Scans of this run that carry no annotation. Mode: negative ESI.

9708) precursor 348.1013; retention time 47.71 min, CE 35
mz = 207.150 | RelativeIntensity = 100
mz = 304.019 | RelativeIntensity = 89

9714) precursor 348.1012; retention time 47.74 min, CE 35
mz = 207.027 | RelativeIntensity = 100
mz = 304.178 | RelativeIntensity = 86

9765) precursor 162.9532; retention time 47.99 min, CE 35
mz = 119.994 | RelativeIntensity = 3
mz = 125.012 | RelativeIntensity = 100
mz = 126.992 | RelativeIntensity = 83
mz = 145.043 | RelativeIntensity = 2

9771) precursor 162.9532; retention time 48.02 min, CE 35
mz = 118.543 | RelativeIntensity = 2
mz = 120.297 | RelativeIntensity = 2
mz = 124.981 | RelativeIntensity = 100
mz = 125.600 | RelativeIntensity = 3
mz = 127.013 | RelativeIntensity = 73

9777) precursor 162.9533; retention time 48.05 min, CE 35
mz = 124.914 | RelativeIntensity = 100
mz = 127.033 | RelativeIntensity = 85
mz = 136.059 | RelativeIntensity = 3
mz = 162.952 | RelativeIntensity = 38

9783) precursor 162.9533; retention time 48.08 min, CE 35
mz = 119.218 | RelativeIntensity = 9
mz = 125.061 | RelativeIntensity = 87
mz = 127.014 | RelativeIntensity = 100

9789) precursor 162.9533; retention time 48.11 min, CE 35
mz = 118.988 | RelativeIntensity = 3
mz = 125.072 | RelativeIntensity = 93
mz = 127.004 | RelativeIntensity = 100
mz = 131.048 | RelativeIntensity = 1
mz = 135.057 | RelativeIntensity = 4

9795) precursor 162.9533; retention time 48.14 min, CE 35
mz = 124.944 | RelativeIntensity = 81
mz = 127.048 | RelativeIntensity = 100

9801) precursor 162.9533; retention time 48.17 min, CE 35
mz = 119.110 | RelativeIntensity = 3
mz = 124.991 | RelativeIntensity = 93
mz = 127.089 | RelativeIntensity = 100

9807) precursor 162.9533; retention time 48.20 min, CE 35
mz = 118.916 | RelativeIntensity = 7
mz = 125.051 | RelativeIntensity = 100
mz = 127.054 | RelativeIntensity = 64

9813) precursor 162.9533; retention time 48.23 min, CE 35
mz = 97.303 | RelativeIntensity = 3
mz = 119.214 | RelativeIntensity = 7
mz = 124.999 | RelativeIntensity = 66
mz = 127.032 | RelativeIntensity = 100

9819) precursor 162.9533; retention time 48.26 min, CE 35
mz = 119.148 | RelativeIntensity = 3
mz = 125.070 | RelativeIntensity = 100
mz = 125.983 | RelativeIntensity = 9
mz = 127.037 | RelativeIntensity = 98
mz = 135.104 | RelativeIntensity = 4

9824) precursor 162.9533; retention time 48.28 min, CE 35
mz = 73.092 | RelativeIntensity = 2
mz = 124.943 | RelativeIntensity = 100
mz = 127.063 | RelativeIntensity = 73

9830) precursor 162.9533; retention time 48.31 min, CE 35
mz = 108.902 | RelativeIntensity = 2
mz = 120.082 | RelativeIntensity = 3
mz = 125.019 | RelativeIntensity = 100
mz = 127.019 | RelativeIntensity = 79

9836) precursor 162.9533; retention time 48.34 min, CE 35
mz = 124.963 | RelativeIntensity = 100
mz = 127.022 | RelativeIntensity = 76
mz = 131.023 | RelativeIntensity = 1

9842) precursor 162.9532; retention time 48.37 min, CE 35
mz = 125.001 | RelativeIntensity = 95
mz = 125.868 | RelativeIntensity = 4
mz = 127.073 | RelativeIntensity = 100
mz = 135.064 | RelativeIntensity = 2

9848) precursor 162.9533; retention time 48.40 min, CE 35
mz = 118.851 | RelativeIntensity = 3
mz = 124.993 | RelativeIntensity = 100
mz = 126.958 | RelativeIntensity = 78

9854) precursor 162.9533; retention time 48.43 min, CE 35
mz = 125.077 | RelativeIntensity = 100
mz = 126.919 | RelativeIntensity = 89
mz = 136.021 | RelativeIntensity = 2

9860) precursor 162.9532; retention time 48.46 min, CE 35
mz = 119.097 | RelativeIntensity = 2
mz = 124.998 | RelativeIntensity = 100
mz = 127.018 | RelativeIntensity = 86
mz = 132.868 | RelativeIntensity = 2
mz = 135.107 | RelativeIntensity = 2
mz = 136.143 | RelativeIntensity = 2

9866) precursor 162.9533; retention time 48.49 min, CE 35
mz = 64.961 | RelativeIntensity = 6
mz = 119.004 | RelativeIntensity = 9
mz = 125.031 | RelativeIntensity = 100
mz = 127.049 | RelativeIntensity = 100
mz = 128.009 | RelativeIntensity = 4
mz = 134.843 | RelativeIntensity = 3

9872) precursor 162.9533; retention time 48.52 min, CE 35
mz = 118.854 | RelativeIntensity = 2
mz = 124.995 | RelativeIntensity = 77
mz = 127.017 | RelativeIntensity = 100
mz = 135.058 | RelativeIntensity = 2

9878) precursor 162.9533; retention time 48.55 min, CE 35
mz = 115.025 | RelativeIntensity = 3
mz = 125.005 | RelativeIntensity = 100
mz = 127.020 | RelativeIntensity = 100

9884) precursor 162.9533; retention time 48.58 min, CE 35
mz = 85.096 | RelativeIntensity = 2
mz = 125.010 | RelativeIntensity = 90
mz = 126.952 | RelativeIntensity = 100

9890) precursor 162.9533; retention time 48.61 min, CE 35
mz = 120.281 | RelativeIntensity = 4
mz = 125.041 | RelativeIntensity = 100
mz = 126.962 | RelativeIntensity = 96
mz = 145.198 | RelativeIntensity = 4

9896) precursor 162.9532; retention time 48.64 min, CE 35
mz = 125.023 | RelativeIntensity = 100
mz = 127.025 | RelativeIntensity = 98
mz = 135.153 | RelativeIntensity = 1
mz = 143.059 | RelativeIntensity = 1
mz = 145.038 | RelativeIntensity = 2

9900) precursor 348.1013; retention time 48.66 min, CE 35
mz = 207.039 | RelativeIntensity = 100
mz = 270.201 | RelativeIntensity = 1
mz = 304.048 | RelativeIntensity = 88

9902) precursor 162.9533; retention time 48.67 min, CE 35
mz = 125.007 | RelativeIntensity = 100
mz = 127.026 | RelativeIntensity = 88
mz = 145.030 | RelativeIntensity = 2

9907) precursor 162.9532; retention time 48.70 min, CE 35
mz = 119.151 | RelativeIntensity = 12
mz = 125.012 | RelativeIntensity = 76
mz = 126.999 | RelativeIntensity = 100

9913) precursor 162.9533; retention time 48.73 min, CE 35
mz = 111.013 | RelativeIntensity = 1
mz = 125.024 | RelativeIntensity = 85
mz = 127.033 | RelativeIntensity = 100
mz = 145.051 | RelativeIntensity = 2

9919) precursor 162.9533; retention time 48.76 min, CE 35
mz = 117.972 | RelativeIntensity = 1
mz = 119.134 | RelativeIntensity = 7
mz = 125.078 | RelativeIntensity = 98
mz = 127.003 | RelativeIntensity = 100

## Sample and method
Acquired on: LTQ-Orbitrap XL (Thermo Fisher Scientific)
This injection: blank injection
Study: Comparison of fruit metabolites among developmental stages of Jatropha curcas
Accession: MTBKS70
